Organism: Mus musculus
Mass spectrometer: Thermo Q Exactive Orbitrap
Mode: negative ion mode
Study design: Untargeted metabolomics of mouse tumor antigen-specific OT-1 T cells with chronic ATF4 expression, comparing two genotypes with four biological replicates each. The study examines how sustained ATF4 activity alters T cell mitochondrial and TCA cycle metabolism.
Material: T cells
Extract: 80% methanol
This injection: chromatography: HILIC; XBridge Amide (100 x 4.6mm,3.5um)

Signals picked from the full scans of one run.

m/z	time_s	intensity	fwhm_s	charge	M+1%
714.512	227	2.2e5	5	-	-
130.104	227	1.6e5	32	-	-
339.145	227	1.4e5	12	-	-
287.087	227	1.3e5	8	-	-
198.114	227	7.7e4	78	-	-
249.135	227	7.1e4	21	-	-
309.134	229	4.2e5	8	1	21
219.103	229	4.2e5	12	-	-
201.113	229	4.0e5	11	-	-
788.551	229	3.8e5	12	1	43
227.129	229	3.7e5	10	-	-
312.109	229	3.6e5	7	-	-
499.234	229	3.4e5	8	1	30
716.528	229	3.4e5	7	1	40
172.062	229	2.8e5	12	-	-
215.165	229	2.7e5	10	-	-
347.090	229	1.5e5	10	-	-
243.123	229	1.4e5	20	-	-
61.987	229	1.2e5	11	-	-
265.075	229	9.9e4	12	-	-
141.092	229	9.7e4	46	-	-
88.937	229	5.2e4	21	-	-
159.103	231	5.6e5	11	-	-
307.112	231	5.3e5	5	-	-
554.348	231	5.0e5	5	-	-
115.076	231	4.8e5	28	-	-
241.144	231	2.7e5	21	-	-
183.103	231	2.7e5	35	-	-
197.118	231	2.6e5	13	-	-
431.135	231	2.4e5	8	-	-
187.098	231	2.3e5	115	-	-
285.207	231	2.3e5	18	-	-
287.223	231	2.2e5	10	-	-
201.150	231	2.0e5	13	-	-
173.082	231	1.9e5	33	-	-
213.113	231	1.8e5	13	-	-
183.066	231	1.7e5	18	-	-
582.379	231	1.7e5	7	-	-
500.278	231	1.5e5	5	-	-
217.145	231	1.5e5	13	-	-
247.155	231	1.4e5	16	-	-
279.124	231	1.4e5	12	-	-
221.082	231	1.2e5	33	-	-
211.097	231	1.1e5	20	-	-
129.061	231	1.1e5	16	-	-
189.113	231	1.0e5	33	-	-
299.114	231	9.2e4	25	-	-
225.113	231	9.0e4	31	-	-
343.213	231	8.5e4	11	-	-
275.124	231	7.4e4	15	-	-
191.071	231	6.6e4	21	-	-
436.283	231	6.1e4	7	-	-
295.140	231	6.0e4	18	-	-
275.150	231	6.0e4	11	-	-
242.221	231	5.8e4	15	-	-
228.160	232	2.8e5	12	-	-
221.139	232	2.1e5	23	-	-
116.067	232	1.9e5	46	-	-
116.076	232	1.5e5	23	-	-
178.027	232	1.2e5	8	-	-
245.139	232	1.0e5	35	-	-
167.035	232	9.7e4	73	-	-
203.129	232	7.1e4	30	-	-
154.087	234	1.0e5	108	-	-
146.082	234	7.0e4	33	-	-
130.051	235	3.7e5	68	-	-
101.061	235	3.2e5	67	-	-
130.098	235	1.5e5	25	-	-
419.172	235	1.3e5	12	-	-
229.108	235	8.0e4	40	-	-
239.077	235	7.2e4	18	-	-
143.991	235	5.3e4	11	-	-
89.047	237	2.0e5	38	-	-
371.150	237	1.9e5	12	-	-
121.010	237	1.8e5	7	-	-
116.076	237	1.8e5	18	-	-
217.003	237	1.6e5	31	-	-
215.092	237	1.3e5	35	-	-
297.243	237	1.0e5	13	-	-
201.025	237	1.0e5	21	-	-
129.931	237	9.7e4	73	-	-
326.111	237	9.7e4	217	-	-
150.040	237	9.3e4	222	-	-
159.077	237	8.1e4	28	-	-
447.130	237	8.0e4	17	-	-
160.897	237	7.6e4	7	-	-
118.076	237	5.9e4	83	-	-
92.035	239	3.9e5	95	-	-
130.070	239	1.7e5	33	-	-
146.046	239	1.3e5	43	-	-
751.553	239	5.9e4	16	-	-
167.046	239	5.7e4	38	-	-
121.021	240	2.7e5	48	-	-
130.095	240	2.0e5	98	-	-
743.545	240	7.6e4	12	-	-
157.098	240	6.1e4	22	-	-
141.067	240	5.6e4	20	-	-
104.035	242	1.8e5	63	-	-
213.077	242	9.5e4	35	-	-
131.066	242	9.2e4	53	-	-
786.533	242	7.9e4	15	-	-
321.101	242	7.4e4	10	-	-
193.108	242	6.8e4	33	-	-
121.052	242	5.2e4	23	-	-
189.077	242	5.1e4	30	-	-
130.127	244	3.2e5	56	-	-
121.043	244	2.5e5	25	-	-
121.049	244	1.7e5	45	-	-
177.040	244	1.7e5	196	-	-
176.093	244	1.0e5	30	-	-
120.889	244	1.0e5	10	-	-
120.751	244	8.4e4	28	-	-
170.082	244	7.3e4	13	-	-
158.090	244	6.6e4	67	-	-
767.549	244	5.5e4	8	-	-
145.087	245	5.7e5	45	-	-
195.103	245	1.0e5	40	-	-
201.077	245	7.6e4	35	-	-
89.996	245	7.5e4	17	-	-
212.104	245	7.2e4	104	-	-
110.976	245	7.1e4	26	-	-
228.124	245	7.1e4	108	-	-
196.073	245	6.8e4	58	-	-
111.009	245	5.0e4	35	-	-
434.266	247	4.4e5	8	-	-
92.035	247	4.2e5	13	-	-
130.048	247	3.0e5	48	-	-
496.281	247	2.1e5	7	-	-
437.241	247	2.0e5	18	-	-
149.024	247	1.5e5	45	-	-
374.245	247	1.4e5	13	-	-
228.064	247	9.1e4	17	-	-
473.283	247	8.9e4	18	-	-
708.655	247	8.6e4	25	-	-
738.511	247	6.8e4	10	-	-
158.046	247	6.0e4	20	-	-
112.004	247	5.7e4	60	-	-
748.534	247	5.6e4	17	-	-
709.614	247	5.2e4	18	-	-
864.573	247	3.0e4	15	-	-
185.082	249	2.5e5	102	-	-
199.097	249	2.3e5	35	-	-
89.002	249	2.2e5	13	-	-
195.811	249	1.3e5	15	-	-
116.038	249	8.6e4	46	-	-
252.124	249	5.4e4	32	-	-
119.000	249	4.4e4	17	-	-
121.018	250	2.0e5	21	-	-
121.041	250	1.6e5	20	-	-
91.055	250	7.8e4	56	-	-
122.069	250	7.0e4	37	-	-
173.093	250	7.0e4	66	-	-
126.020	250	5.5e4	17	-	-
121.309	250	5.3e4	18	-	-
283.155	250	5.0e4	15	-	-
96.987	250	4.9e4	30	-	-
116.057	250	4.7e4	79	-	-
241.074	250	4.0e4	13	-	-
121.045	252	4.1e5	28	-	-
131.084	252	3.7e5	200	-	-
121.016	252	3.2e5	18	-	-
121.038	252	3.1e5	35	-	-
142.026	252	2.1e5	45	-	-
130.105	252	1.5e5	7	-	-
181.051	252	1.5e5	38	-	-
214.145	252	1.0e5	40	-	-
116.105	252	9.6e4	98	-	-
221.981	252	8.5e4	33	-	-
119.017	252	7.7e4	78	-	-
169.062	252	7.3e4	115	-	-
145.062	252	7.3e4	33	-	-
805.619	252	7.0e4	18	-	-
711.629	252	6.2e4	12	-	-
120.067	252	5.0e4	13	-	-
121.014	254	4.3e5	28	-	-
121.037	254	4.0e5	40	-	-
124.040	254	3.6e5	22	-	-
204.036	254	1.3e5	72	-	-
356.103	254	1.0e5	21	-	-
130.066	254	9.6e4	38	-	-
770.671	254	9.5e4	31	-	-
220.082	254	8.9e4	38	-	-
133.075	254	8.4e4	62	-	-
159.965	254	7.2e4	23	-	-
124.037	254	7.0e4	47	-	-
838.566	254	6.3e4	17	-	-
181.072	254	6.1e4	48	-	-
145.070	254	6.0e4	20	-	-
120.889	255	2.5e5	17	-	-
146.102	255	1.7e5	267	-	-
206.007	255	1.1e5	33	-	-
186.077	255	9.4e4	90	-	-
177.113	255	7.6e4	50	-	-
240.135	255	7.2e4	21	-	-
127.001	255	6.9e4	43	-	-
184.134	255	5.0e4	8	-	-
121.011	257	2.4e5	20	-	-
222.098	257	1.5e5	131	-	-
110.036	257	4.3e4	64	-	-
130.103	259	1.8e5	8	-	-
89.034	259	1.1e5	15	-	-
190.072	259	8.2e4	8	-	-
146.966	260	4.7e5	25	-	-
116.067	260	1.8e5	57	-	-
130.243	260	1.5e5	30	-	-
162.940	260	9.7e4	15	-	-
239.129	260	3.9e4	15	-	-
121.309	262	5.0e4	23	-	-
156.001	262	4.5e4	22	-	-
211.097	262	3.9e4	12	-	-
214.049	262	3.5e4	20	-	-
120.996	264	1.4e5	10	-	-
115.059	264	4.6e4	99	-	-
62.021	264	4.3e4	27	-	-
121.169	265	3.6e5	20	-	-
121.039	265	2.8e5	20	-	-
120.892	265	1.4e5	18	-	-
237.134	265	8.1e4	52	-	-
299.150	265	7.6e4	53	-	-
129.934	265	6.8e4	10	-	-
121.000	265	4.7e4	17	-	-
85.066	265	4.2e4	18	-	-
89.047	267	1.9e5	27	-	-
197.808	267	1.6e5	13	-	-
249.017	267	8.5e4	53	-	-
119.947	267	6.8e4	17	-	-
257.176	267	6.2e4	59	-	-
189.017	267	4.6e4	10	-	-
229.048	267	4.2e4	17	-	-
124.040	269	3.6e5	13	-	-
217.017	269	1.6e5	70	-	-
175.061	269	6.2e4	32	-	-
211.109	269	5.6e4	100	-	-
119.039	269	5.4e4	18	-	-
257.162	269	4.8e4	75	-	-
112.015	269	4.8e4	15	-	-
229.144	269	4.1e4	20	-	-
130.094	270	4.6e5	68	-	-
129.051	270	9.0e4	87	-	-
189.067	270	6.0e4	87	-	-
301.009	270	5.6e4	25	-	-
153.030	270	4.9e4	18	-	-
145.070	270	4.4e4	12	-	-
152.035	270	4.2e4	13	-	-
175.097	270	3.8e4	27	-	-
684.611	270	3.6e4	10	-	-
121.041	272	1.1e5	10	-	-
142.917	272	9.9e4	45	-	-
202.108	272	9.0e4	40	-	-
275.090	272	8.7e4	27	-	-
113.061	272	7.3e4	47	-	-
195.114	272	6.0e4	72	-	-
157.098	272	4.9e4	17	-	-
166.051	272	4.7e4	12	-	-
291.064	272	4.7e4	15	-	-
206.082	272	4.3e4	47	-	-
120.995	274	4.7e5	8	-	-
121.066	274	4.6e5	34	-	-
89.003	274	1.4e5	45	-	-
89.015	274	1.1e5	33	-	-
196.959	274	7.5e4	50	-	-
116.038	274	7.3e4	54	-	-
131.054	274	6.3e4	20	-	-
203.083	274	5.4e4	25	-	-
116.043	274	4.6e4	28	-	-
227.092	274	4.2e4	15	-	-
100.040	274	3.6e4	17	-	-
121.014	275	3.3e5	18	-	-
131.035	275	3.0e5	82	-	-
121.046	275	2.8e5	17	-	-
130.071	275	1.5e5	27	-	-
178.988	275	1.5e5	47	-	-
233.043	275	1.1e5	32	-	-
745.561	275	9.8e4	20	-	-
125.024	275	7.1e4	94	-	-
121.005	275	5.8e4	25	-	-
120.067	275	5.3e4	34	-	-
185.155	275	3.3e4	17	-	-
80.917	277	3.3e5	25	-	-
434.266	277	3.1e5	12	-	-
374.245	277	1.2e5	20	-	-
217.108	277	7.2e4	105	-	-
497.284	277	6.4e4	42	-	-
190.051	277	4.9e4	77	-	-
211.092	277	4.5e4	7	-	-
139.015	277	4.5e4	39	-	-
173.045	277	3.9e4	22	-	-
93.009	277	3.5e4	12	-	-
249.135	277	3.4e4	17	-	-
120.993	279	4.6e5	7	-	-
157.051	279	2.4e5	50	-	-
208.083	279	1.4e5	197	-	-
157.070	279	4.0e4	20	-	-
215.129	279	3.7e4	12	-	-
744.558	280	1.6e5	35	-	-
86.025	280	9.7e4	25	-	-
130.103	280	9.5e4	8	-	-
180.985	280	6.3e4	29	-	-
119.070	280	4.4e4	62	-	-
116.203	280	4.0e4	19	-	-
194.962	282	2.0e5	50	-	-
149.047	282	9.9e4	125	-	-
234.108	282	9.3e4	22	-	-
131.076	282	6.5e4	20	-	-
332.059	282	4.4e4	22	-	-
181.098	282	4.2e4	25	-	-
728.563	284	1.6e5	44	1	48
130.105	284	1.5e5	32	-	-
89.034	284	9.5e4	34	-	-
121.012	284	8.5e4	32	-	-
240.135	284	8.4e4	67	-	-
217.119	284	4.9e4	55	-	-
163.015	284	4.2e4	12	-	-
92.928	284	4.0e4	20	-	-
231.088	284	3.8e4	12	-	-
124.052	284	3.4e4	12	-	-
120.892	285	7.9e4	10	-	-
73.030	287	2.7e5	156	-	-
180.088	287	2.3e5	204	-	-
243.081	287	8.0e4	57	-	-
126.020	287	5.6e4	101	-	-
152.002	287	4.9e4	55	-	-
317.183	287	4.8e4	44	-	-
146.054	287	3.9e4	17	-	-
271.228	287	3.3e4	30	-	-
90.031	287	3.2e4	13	-	-
496.282	289	2.1e5	22	-	-
473.282	289	1.5e5	8	-	-
156.030	289	3.6e4	24	-	-
127.040	290	3.0e5	39	-	-
171.066	290	1.9e5	124	-	-
217.083	290	1.4e5	20	-	-
259.064	290	1.0e5	58	-	-
140.919	290	8.6e4	42	-	-
141.067	290	7.4e4	75	-	-
227.092	290	5.4e4	13	-	-
143.021	290	5.0e4	15	-	-
837.553	290	4.8e4	12	-	-
228.205	290	4.5e4	30	-	-
78.919	292	3.6e5	40	-	-
96.970	292	2.0e5	34	-	-
121.048	292	1.3e5	35	-	-
260.112	292	1.1e5	59	-	-
175.061	292	4.9e4	17	-	-
249.135	292	4.4e4	13	-	-
157.098	292	4.3e4	55	-	-
131.111	292	3.8e4	12	-	-
130.127	294	2.3e5	35	-	-
131.093	294	1.4e5	10	-	-
127.001	294	7.9e4	30	-	-
208.073	294	5.0e4	69	-	-
124.040	295	3.9e5	25	-	-
144.041	295	1.1e5	42	-	-
187.061	295	7.5e4	25	-	-
810.532	295	6.5e4	32	-	-
179.093	295	6.1e4	34	-	-
211.092	295	5.0e4	37	-	-
122.069	295	3.7e4	27	-	-
214.049	295	3.6e4	20	-	-
189.077	295	3.6e4	54	-	-
209.045	297	6.7e4	49	-	-
156.997	297	5.9e4	47	-	-
274.119	297	3.9e4	18	-	-
185.155	297	3.6e4	13	-	-
184.134	297	3.6e4	35	-	-
285.134	297	3.5e4	18	-	-
175.001	297	3.2e4	19	-	-
117.078	299	3.1e4	23	-	-
116.928	301	8.7e4	62	-	-
131.066	301	8.0e4	15	-	-
261.134	301	5.1e4	32	-	-
125.061	301	4.8e4	54	-	-
111.009	301	4.5e4	15	-	-
123.009	301	3.4e4	8	-	-
121.050	302	1.1e5	13	-	-
119.038	302	6.0e4	18	-	-
89.037	302	4.8e4	15	-	-
153.030	302	4.7e4	102	-	-
156.001	302	4.2e4	25	-	-
130.076	304	9.7e4	22	-	-
116.105	304	7.3e4	65	-	-
293.125	304	6.4e4	45	-	-
145.062	304	3.7e4	13	-	-
131.112	304	3.3e4	33	-	-
187.051	304	3.0e4	22	-	-
124.040	306	3.6e5	89	1	9
121.066	306	3.3e5	13	-	-
130.128	306	2.2e5	13	-	-
130.070	306	1.2e5	23	-	-
89.015	306	8.2e4	20	-	-
228.043	306	5.4e4	23	-	-
195.087	306	3.8e4	30	-	-
761.586	306	3.6e4	20	-	-
203.129	306	3.6e4	49	-	-
82.030	306	3.4e4	64	-	-
214.108	306	3.1e4	32	-	-
198.088	307	1.0e5	54	-	-
834.532	307	8.0e4	30	-	-
205.073	307	6.5e4	87	-	-
265.075	307	6.1e4	84	-	-
